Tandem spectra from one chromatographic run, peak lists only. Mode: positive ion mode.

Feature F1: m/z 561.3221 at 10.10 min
87.028  5 / 88.047  7 / 125.093  4 / 150.066  4 / 202.934  4 / 219.182  8 / 239.239  5 / 269.004  5 / 282.284  7 / 480.329  5 / 503.278  5 / 515.311  8 / 515.352  5 / 521.264  5 / 559.229  4 / 559.384  93 / 559.530  19 / 561.328  100

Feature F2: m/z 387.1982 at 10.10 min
115.965  10 / 215.119  6 / 244.119  4 / 250.892  6 / 283.150  11 / 284.158  6 / 297.205  9 / 341.194  9 / 342.201  7 / 371.231  5 / 385.260  7 / 385.292  22 / 387.199  100

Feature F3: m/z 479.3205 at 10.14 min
80.947  9 / 85.102  4 / 98.984  24 / 99.080  8 / 124.938  15 / 140.073  5 / 309.274  4 / 311.141  4 / 312.137  7 / 327.757  4 / 331.172  6 / 342.100  5 / 344.829  6 / 386.394  5 / 476.304  4 / 477.325  5 / 477.421  7 / 479.324  100

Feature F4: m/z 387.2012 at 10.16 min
177.112  6 / 248.161  10 / 283.155  6 / 304.980  6 / 331.207  8 / 338.276  5 / 341.196  19 / 342.216  9 / 378.010  12 / 385.294  16 / 387.202  100

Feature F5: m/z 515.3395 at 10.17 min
90.061  43 / 123.118  43 / 137.094  36 / 171.142  45 / 190.898  71 / 227.193  46 / 235.095  52 / 311.134  54 / 355.278  36 / 381.250  41 / 411.279  73 / 428.266  43 / 467.358  70 / 470.287  50 / 471.329  48 / 496.408  41 / 512.339  80 / 513.388  100

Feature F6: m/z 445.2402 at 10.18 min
178.084  30 / 227.019  36 / 371.214  43 / 399.235  91 / 400.245  30 / 400.862  45 / 442.291  36 / 442.426  26 / 442.977  46 / 443.296  100 / 443.737  26

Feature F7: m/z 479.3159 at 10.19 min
87.042  3 / 89.060  5 / 98.982  8 / 124.936  6 / 252.029  4 / 311.114  3 / 311.138  4 / 315.080  3 / 336.153  3 / 354.018  6 / 435.355  3 / 440.952  5 / 463.415  5 / 476.282  5 / 476.312  4 / 477.308  5 / 477.404  7 / 479.321  100

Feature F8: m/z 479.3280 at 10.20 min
98.985  9 / 116.995  20 / 124.939  6 / 169.064  5 / 174.934  6 / 227.197  6 / 231.171  6 / 311.137  31 / 329.244  7 / 423.047  7 / 436.371  5 / 459.265  8 / 476.271  8 / 477.295  6 / 479.324  100

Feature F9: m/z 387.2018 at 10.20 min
87.041  4 / 130.064  5 / 135.969  5 / 214.038  4 / 238.951  4 / 283.153  4 / 341.198  13 / 371.224  3 / 378.010  6 / 385.137  5 / 385.252  24 / 387.200  100

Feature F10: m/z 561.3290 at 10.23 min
85.040  4 / 88.049  4 / 98.984  5 / 228.210  5 / 231.213  3 / 256.131  4 / 310.312  6 / 330.845  6 / 359.205  4 / 458.273  3 / 469.314  4 / 484.443  4 / 515.319  7 / 552.969  3 / 559.121  4 / 559.384  81 / 559.523  20 / 561.326  100

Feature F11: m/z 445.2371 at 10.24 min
90.976  6 / 107.965  4 / 142.998  5 / 172.986  5 / 176.990  8 / 190.901  5 / 212.154  6 / 250.989  4 / 341.195  5 / 359.037  3 / 396.363  6 / 399.232  19 / 400.239  13 / 401.225  5 / 437.212  9 / 443.300  4 / 443.333  8 / 445.241  100

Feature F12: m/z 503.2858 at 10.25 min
87.045  5 / 130.162  6 / 251.024  5 / 281.058  7 / 344.186  5 / 350.884  5 / 365.081  5 / 367.139  3 / 399.239  7 / 457.281  10 / 493.183  4 / 500.266  7 / 500.337  5 / 501.303  12 / 501.368  5 / 501.414  4 / 503.285  100

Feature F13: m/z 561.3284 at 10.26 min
124.086  5 / 128.068  5 / 164.980  5 / 210.997  6 / 265.147  4 / 281.297  4 / 299.142  5 / 390.102  6 / 457.273  5 / 497.335  4 / 516.320  6 / 516.345  5 / 558.387  10 / 559.159  5 / 559.379  96 / 559.479  11 / 559.518  13 / 561.326  100

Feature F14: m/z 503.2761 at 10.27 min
142.026  21 / 162.993  23 / 191.184  23 / 207.017  24 / 251.043  26 / 380.116  25 / 399.210  20 / 426.061  20 / 437.283  15 / 439.976  22 / 457.287  65 / 458.291  38 / 496.888  19 / 500.396  23 / 501.336  100

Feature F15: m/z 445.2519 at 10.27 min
115.074  43 / 190.910  29 / 219.117  38 / 235.007  43 / 283.016  29 / 299.153  52 / 371.224  26 / 389.258  42 / 396.990  26 / 399.164  36 / 399.198  26 / 399.234  52 / 401.259  55 / 443.289  87 / 443.325  100

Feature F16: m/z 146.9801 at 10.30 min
119.974  5 / 123.964  100 / 133.957  19 / 146.980  22

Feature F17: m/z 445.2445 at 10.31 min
173.076  3 / 188.071  6 / 236.198  3 / 301.123  5 / 341.187  3 / 353.233  4 / 399.236  16 / 442.310  4 / 443.304  9 / 443.338  16 / 445.240  100

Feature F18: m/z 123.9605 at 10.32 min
81.070  33 / 123.962  100

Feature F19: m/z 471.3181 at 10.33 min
210.077  33 / 327.842  56 / 368.790  44 / 386.175  30 / 434.956  43 / 457.337  35 / 465.242  40 / 469.252  56 / 469.357  100 / 469.406  68

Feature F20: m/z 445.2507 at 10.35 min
176.997  56 / 341.186  73 / 360.058  49 / 399.212  40 / 399.237  74 / 400.237  25 / 402.926  25 / 443.320  100

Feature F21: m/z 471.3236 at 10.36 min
162.090  52 / 165.055  62 / 251.108  50 / 294.359  57 / 311.107  48 / 333.160  48 / 336.797  83 / 359.066  76 / 430.958  71 / 443.339  100 / 446.178  98 / 468.346  62 / 469.315  57 / 469.390  69

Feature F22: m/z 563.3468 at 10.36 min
113.099  4 / 200.154  7 / 282.281  8 / 310.314  6 / 310.349  4 / 314.207  5 / 473.267  10 / 505.317  5 / 515.317  25 / 547.323  4 / 559.855  7 / 560.391  21 / 560.524  11 / 560.998  5 / 561.326  100 / 561.397  6 / 561.523  4 / 563.345  10

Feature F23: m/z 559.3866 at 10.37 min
87.045  19 / 115.068  6 / 124.092  13 / 145.083  7 / 147.061  6 / 171.137  6 / 203.121  8 / 353.192  6 / 355.194  6 / 400.218  7 / 469.315  8 / 487.332  5 / 515.323  21 / 539.403  6 / 556.363  28 / 556.404  9 / 557.393  12 / 559.379  100

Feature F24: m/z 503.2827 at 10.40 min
99.120  7 / 133.965  3 / 155.069  3 / 303.347  3 / 311.305  4 / 325.202  4 / 359.199  3 / 366.960  3 / 381.669  5 / 412.275  10 / 444.986  3 / 457.279  4 / 500.505  4 / 501.292  3 / 503.285  100

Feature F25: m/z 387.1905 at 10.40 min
164.140  26 / 216.920  34 / 225.176  54 / 295.188  33 / 341.199  75 / 371.221  41 / 385.257  100 / 385.297  98

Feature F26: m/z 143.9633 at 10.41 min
98.095  3 / 98.950  2 / 117.980  5 / 119.976  4 / 121.966  100 / 122.966  3 / 127.957  4 / 131.964  16 / 132.965  3

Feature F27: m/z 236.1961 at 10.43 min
105.070  43 / 126.100  60 / 133.100  100 / 145.100  32 / 176.956  42 / 182.158  33 / 201.167  45 / 207.178  35 / 213.961  48 / 219.175  58

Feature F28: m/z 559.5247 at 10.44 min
87.043  30 / 98.982  11 / 115.078  13 / 261.169  9 / 274.870  15 / 303.218  10 / 372.213  9 / 451.200  11 / 457.280  7 / 470.341  8 / 471.345  7 / 479.320  16 / 501.685  17 / 515.319  38 / 556.380  7 / 557.259  10 / 557.365  30 / 559.519  100

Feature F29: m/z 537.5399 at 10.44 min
98.058  8 / 98.987  7 / 106.053  10 / 117.094  6 / 145.086  7 / 282.249  11 / 282.278  100 / 283.284  25 / 299.307  18 / 300.315  7 / 310.316  7 / 333.816  6 / 368.146  7 / 417.228  8 / 444.800  6 / 479.336  11 / 489.752  7 / 537.532  39

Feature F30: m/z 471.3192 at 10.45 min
204.104  58 / 303.126  67 / 336.715  100 / 349.192  69 / 352.091  50 / 401.211  64 / 409.242  50 / 469.377  86

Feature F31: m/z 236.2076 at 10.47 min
110.095  48 / 133.099  100 / 159.107  39 / 164.132  74 / 176.108  61 / 192.181  59 / 215.165  48 / 220.179  67

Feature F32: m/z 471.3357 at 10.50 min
89.059  11 / 168.074  6 / 171.135  7 / 375.161  5 / 407.212  5 / 407.979  7 / 424.325  6 / 427.270  5 / 468.373  9 / 469.281  6 / 471.329  100

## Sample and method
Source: Homo sapiens
Instrument: maXis
Preparation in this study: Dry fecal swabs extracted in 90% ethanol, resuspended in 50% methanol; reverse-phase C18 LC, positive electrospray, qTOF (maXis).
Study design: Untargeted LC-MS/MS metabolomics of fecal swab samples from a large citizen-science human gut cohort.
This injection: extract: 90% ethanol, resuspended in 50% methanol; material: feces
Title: AmericanGut3K dataset
Accession: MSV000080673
